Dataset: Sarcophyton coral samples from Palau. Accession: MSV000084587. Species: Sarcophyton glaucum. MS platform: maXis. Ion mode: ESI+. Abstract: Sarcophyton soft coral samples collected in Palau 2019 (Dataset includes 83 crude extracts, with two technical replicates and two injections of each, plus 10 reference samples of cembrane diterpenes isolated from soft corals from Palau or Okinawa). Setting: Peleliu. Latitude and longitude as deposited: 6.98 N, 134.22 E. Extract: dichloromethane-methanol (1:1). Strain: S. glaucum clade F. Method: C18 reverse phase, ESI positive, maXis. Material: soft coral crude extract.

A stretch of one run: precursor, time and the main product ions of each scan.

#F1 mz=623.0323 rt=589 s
623.032:999 558.017:269 541.008:89 540.004:792 477.985:316 475.990:178 455.983:129 415.968:102 413.970:106 393.962:160 371.210:441 351.950:57 331.944:117 289.928:63

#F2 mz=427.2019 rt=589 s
427.203:795 368.181:225 367.178:906 233.136:103 219.119:187 205.103:111 191.085:180 177.067:158 175.089:60 166.070:89 165.066:999 163.089:115 161.071:66 149.071:85

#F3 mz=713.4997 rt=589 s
713.504:215 711.540:999 711.472:26 710.628:28 710.524:62 653.475:22 429.272:25 429.217:44 402.290:27 369.192:37 346.263:25 184.052:62 168.078:50 151.048:23

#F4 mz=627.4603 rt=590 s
627.460:999 625.518:43 625.444:141 624.520:109 624.436:20 624.035:46 373.220:31 372.214:150 371.210:579 369.191:34 353.198:64 341.196:34 151.049:26 84.993:36

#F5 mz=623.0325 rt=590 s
623.033:999 558.014:281 541.009:83 540.004:773 477.986:288 475.988:178 455.982:146 415.965:113 413.970:112 393.964:147 371.211:303 367.178:108 351.950:77 331.942:104

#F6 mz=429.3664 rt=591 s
429.365:143 427.295:52 427.202:188 367.178:207 233.135:49 219.119:79 205.101:150 191.085:180 177.067:169 175.089:61 166.070:132 165.066:999 163.087:183 149.069:136

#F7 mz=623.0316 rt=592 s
623.032:999 558.015:220 541.009:93 540.004:820 477.983:341 475.988:201 455.982:179 415.967:130 413.970:125 393.963:189 367.177:102 351.950:76 331.941:106 289.930:49

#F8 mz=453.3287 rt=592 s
453.333:195 413.187:62 300.311:63 239.159:78 226.197:75 205.025:73 197.108:86 193.064:61 188.022:189 187.014:999 159.090:65 138.036:58 121.071:139 107.052:66

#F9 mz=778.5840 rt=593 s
778.586:999 776.664:10 776.612:11 776.533:10 775.637:9 775.545:11 640.544:7 639.534:19 496.329:7 429.367:9 428.366:17 353.295:10 185.055:11 184.051:76

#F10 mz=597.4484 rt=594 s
597.450:311 595.433:133 580.442:61 579.434:86 565.419:25 342.198:29 341.199:143 339.182:31 327.209:22 326.207:235 325.202:999 323.185:22 313.167:61 281.137:25

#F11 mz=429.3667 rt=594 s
429.368:178 427.203:646 368.183:157 367.180:817 233.135:70 219.116:116 205.100:210 191.084:152 177.067:188 173.070:65 166.070:75 165.066:999 163.087:159 149.070:116

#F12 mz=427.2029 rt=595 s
427.203:999 385.186:50 368.182:206 367.178:820 261.173:37 219.119:80 205.103:162 191.086:101 177.066:80 173.072:42 165.067:591 163.087:76 149.071:65 121.071:40

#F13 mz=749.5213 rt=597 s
749.521:999 747.605:14 747.538:14 746.593:28 498.306:32 497.303:152 494.271:15 493.273:72 383.356:14 361.267:11 313.262:18 185.055:12 184.051:156 127.009:9

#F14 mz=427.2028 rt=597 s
427.203:747 368.183:208 367.178:999 239.162:43 205.103:47 191.086:53 184.866:50 177.067:81 175.089:35 165.068:333 164.095:33 163.088:59 149.071:39 137.068:51

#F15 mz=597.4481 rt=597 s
597.447:999 595.432:418 594.423:156 581.448:47 580.438:59 354.202:67 353.163:43 343.213:131 342.204:98 341.197:424 339.181:167 325.202:331 310.302:48 199.125:44

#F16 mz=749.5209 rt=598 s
749.521:999 747.606:18 747.506:15 746.598:26 498.307:53 497.306:187 494.279:23 493.276:69 383.358:18 325.202:19 313.259:29 239.220:15 185.055:21 184.050:204

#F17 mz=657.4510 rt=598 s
657.450:999 655.451:43 654.565:17 654.498:16 514.497:15 400.277:16 399.204:16 355.203:17 354.202:73 353.198:336 197.111:16 168.078:40 151.049:58 135.088:14

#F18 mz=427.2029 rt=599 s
427.202:837 369.188:36 368.183:168 367.179:999 229.770:25 204.089:31 191.085:67 173.111:41 165.066:255 157.075:26 149.069:44 143.056:29 135.052:31 90.940:39

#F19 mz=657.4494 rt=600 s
657.450:999 655.479:10 655.454:10 400.278:18 355.206:12 354.202:81 353.198:389 281.173:8 253.179:10 233.172:9 169.079:10 168.078:25 152.054:8 151.049:91

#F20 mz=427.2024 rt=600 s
427.203:700 385.196:93 368.183:223 367.179:999 335.144:38 267.158:35 205.098:46 203.083:42 184.864:50 184.052:60 165.067:286 163.086:42 149.070:53 131.056:45

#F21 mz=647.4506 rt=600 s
647.451:999 581.448:30 537.335:26 536.323:58 535.322:156 521.509:27 520.504:103 503.501:33 502.495:79 501.480:35 423.193:26 325.201:45 280.249:38 264.252:59

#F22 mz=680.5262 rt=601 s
680.516:116 678.508:999 677.500:16 677.470:15 613.495:16 612.502:36 425.273:11 424.265:18 423.262:145 422.260:465 299.188:33 281.176:15 271.192:15 253.180:19

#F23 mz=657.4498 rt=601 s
657.449:999 401.279:10 400.277:30 355.206:13 354.202:96 353.198:414 233.171:12 215.160:10 168.078:53 152.053:13 151.049:147 149.106:11 145.074:9 121.071:8

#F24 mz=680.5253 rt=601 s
678.508:999 677.504:13 613.499:17 612.496:55 424.267:30 423.263:118 422.260:499 299.187:25 253.177:19

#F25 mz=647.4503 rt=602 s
647.450:999 582.454:33 581.454:87 537.336:42 536.325:57 535.323:186 520.501:60 519.495:30 502.496:74 501.484:33 423.193:32 325.203:86 264.251:58 213.057:30

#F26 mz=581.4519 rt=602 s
581.449:434 579.433:32 354.203:28 353.198:97 327.214:68 326.205:233 325.202:999 324.192:18 323.185:53 199.127:18 173.110:17 159.093:16 151.085:16 145.074:16

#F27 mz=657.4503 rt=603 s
657.450:999 654.445:37 401.280:25 400.276:108 354.202:145 353.199:595 233.171:51 215.160:33 169.080:24 168.078:216 152.052:47 151.049:535 149.106:40 135.089:27

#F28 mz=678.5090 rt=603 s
678.508:999 676.511:24 675.514:34 614.501:9 613.497:50 612.496:125 425.290:7 424.265:19 423.264:197 422.260:612 299.185:14 271.188:10 253.179:15 213.146:7

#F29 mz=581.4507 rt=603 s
579.434:104 354.203:217 353.199:850 328.216:42 327.218:140 326.207:240 325.202:999 323.185:163 253.179:38 157.075:42 133.073:39 109.069:40 107.053:41 105.038:41

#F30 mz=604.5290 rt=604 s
602.473:425 601.472:999 353.200:267 345.223:100 263.167:69 211.127:69 199.126:74 173.110:88 171.092:85 157.075:62 147.090:111 145.074:86 117.038:58 107.054:72

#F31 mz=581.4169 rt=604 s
581.417:999 579.441:21 578.447:15 355.206:10 354.202:86 353.199:390 327.218:17 326.202:13 325.201:35 324.187:9 323.186:66 253.179:15 197.111:10 107.053:8

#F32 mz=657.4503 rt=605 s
657.450:999 655.459:28 654.444:14 400.273:20 355.203:19 354.202:115 353.199:460 253.179:19 169.079:13 168.077:37 159.092:13 152.052:13 151.049:87 121.072:14

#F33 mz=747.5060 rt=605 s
747.506:999 745.543:273 744.543:392 744.050:59 688.480:48 687.478:120 684.518:55 582.419:49 581.414:77 269.087:141 251.075:257 233.063:61 205.065:53 184.051:664

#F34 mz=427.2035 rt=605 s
427.204:818 425.214:47 425.178:43 385.186:50 368.183:251 367.178:999 203.082:38 191.085:48 184.868:42 177.064:69 165.067:192 159.090:38 131.055:34 90.942:54

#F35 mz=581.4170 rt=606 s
581.417:999 579.444:140 578.446:267 354.202:181 353.198:825 326.207:25 325.201:103 324.189:34 323.186:139 253.178:49 201.106:24 197.111:26 155.060:27 93.036:27

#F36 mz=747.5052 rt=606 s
747.505:999 745.545:233 744.542:402 688.484:73 687.484:148 684.522:45 575.358:55 308.138:42 270.090:54 269.087:295 251.074:205 233.062:70 205.065:42 184.050:315

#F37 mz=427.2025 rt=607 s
427.202:779 385.197:40 369.190:69 368.179:212 367.179:999 357.192:31 335.150:49 267.157:36 203.084:37 187.087:42 187.050:30 183.090:45 165.068:140 131.056:30

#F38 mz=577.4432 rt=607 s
577.443:999 575.421:14 536.398:6 535.399:18 353.198:84 325.202:36 323.183:22 299.188:7 296.177:13 295.175:91 237.126:9 171.092:5 133.073:7 107.051:6

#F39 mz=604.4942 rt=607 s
602.485:62 601.566:42 601.479:81 354.201:196 353.199:999 345.229:69 299.187:47 281.177:63 271.190:46 253.179:71 171.094:34 159.091:60 147.089:41 105.038:43

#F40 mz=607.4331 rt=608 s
607.433:999 605.420:17 355.206:19 354.202:95 354.150:29 353.199:394 299.188:10 281.175:11 253.179:17 197.110:9 145.073:12 133.072:11 119.056:9 107.053:9

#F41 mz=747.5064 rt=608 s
747.506:999 745.544:362 744.542:700 688.484:81 687.481:132 685.525:53 684.521:87 575.356:47 308.136:53 269.087:224 252.078:65 251.075:346 233.061:64 184.051:375

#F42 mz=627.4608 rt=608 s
627.459:999 625.440:189 624.518:44 624.431:286 624.035:61 376.278:42 372.216:102 371.210:388 369.194:87 368.183:50 367.180:52 168.078:32 151.050:66 84.993:32

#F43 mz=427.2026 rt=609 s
427.201:930 425.279:41 369.183:83 368.184:159 367.178:999 240.168:38 221.059:44 205.098:37 191.082:53 187.091:40 183.093:66 171.091:48 165.066:186 163.084:46

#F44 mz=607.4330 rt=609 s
607.433:999 605.458:15 355.206:28 355.154:17 354.202:127 354.150:114 353.199:633 299.188:25 253.178:21 211.129:19 187.127:15 159.091:15 145.074:17 133.072:16

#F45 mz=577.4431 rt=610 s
577.443:999 575.386:34 535.397:17 353.199:115 325.202:35 324.192:7 323.189:37 296.175:32 295.175:107 253.176:8 253.129:10 237.127:15 147.090:9 95.053:6

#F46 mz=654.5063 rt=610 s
654.504:999 652.547:29 652.483:27 651.540:37 404.309:20 400.265:30 399.261:139 399.211:33 398.259:602 369.193:21 353.197:96 225.057:49 168.077:23 151.049:63

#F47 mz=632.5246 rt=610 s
630.480:107 629.476:94 577.498:41 576.495:86 381.196:54 378.276:39 377.278:166 376.276:632 375.291:52 253.179:39 169.079:57 168.078:498 152.052:89 151.049:999

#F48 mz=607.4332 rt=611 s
607.432:999 605.422:32 355.208:14 354.202:107 353.198:401 351.183:15 299.185:12 253.178:21 239.127:14 183.095:16 161.107:10 159.092:10 131.057:14 119.055:11

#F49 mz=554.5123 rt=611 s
552.603:142 538.507:114 537.504:569 536.503:999 519.492:327 518.491:753 297.169:142 296.318:134 284.280:316 266.271:193 252.214:318 235.187:119 109.071:96 81.033:114

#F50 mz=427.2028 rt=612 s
427.202:938 385.201:23 368.182:206 367.178:999 335.145:33 267.157:37 239.157:25 207.097:24 203.084:44 191.086:57 177.068:23 165.067:95 164.053:30 137.031:45

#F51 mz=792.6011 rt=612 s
792.601:999 790.688:14 790.586:25 789.549:33 737.560:15 735.539:12 654.542:16 648.363:11 558.487:24 383.363:13 185.054:18 184.051:663 135.085:12 86.060:15

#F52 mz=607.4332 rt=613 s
607.432:999 605.425:9 604.442:8 355.206:14 354.201:66 353.198:339 348.188:7 271.191:6 173.071:8 171.094:10 147.089:6 147.052:6 145.074:8 133.071:6

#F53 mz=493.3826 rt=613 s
493.382:999 491.362:22 491.285:37 427.198:28 383.256:35 382.256:152 381.252:728 367.186:24 336.792:24 325.201:27 300.310:33 270.126:30 269.120:192 223.111:20

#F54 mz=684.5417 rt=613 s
682.603:181 682.522:124 681.521:183 625.478:73 559.487:116 558.483:370 381.203:67 355.204:126 264.104:162 243.068:153 226.060:102 225.057:999 207.045:249 161.034:87

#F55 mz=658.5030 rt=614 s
658.502:999 656.488:163 655.490:188 602.446:105 601.442:494 549.337:257 546.372:160 489.314:282 377.181:102 243.070:79 226.061:73 225.057:951 207.044:183 151.049:79

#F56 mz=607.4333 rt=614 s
607.432:999 605.446:19 604.434:17 355.211:13 354.202:82 353.199:408 348.184:18 281.177:9 253.177:17 197.111:8 183.094:9 159.092:8 147.089:8 93.038:8

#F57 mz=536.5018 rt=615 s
519.491:17 518.487:23 282.264:16 281.251:17 280.248:176 264.247:21 263.241:222 262.237:999 256.249:32 251.243:21 250.236:68 245.208:21 119.057:15 94.031:25

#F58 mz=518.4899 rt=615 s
515.354:41 500.484:55 281.247:46 280.249:221 263.243:245 262.238:999 261.168:51 251.247:35 250.236:124 119.057:60 109.072:39 94.032:90 91.020:43 79.019:37

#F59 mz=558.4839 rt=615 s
558.483:999 556.441:112 555.434:105 537.495:50 320.244:29 307.193:97 305.230:78 302.237:72 301.164:59 299.192:32 135.092:25 133.072:28 122.066:32 90.944:29

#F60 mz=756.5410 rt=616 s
756.542:999 754.608:27 697.526:36 696.521:103 645.418:27 644.419:59 585.397:37 584.390:68 472.262:23 321.142:43 320.137:190 302.126:44 292.142:21 274.127:44
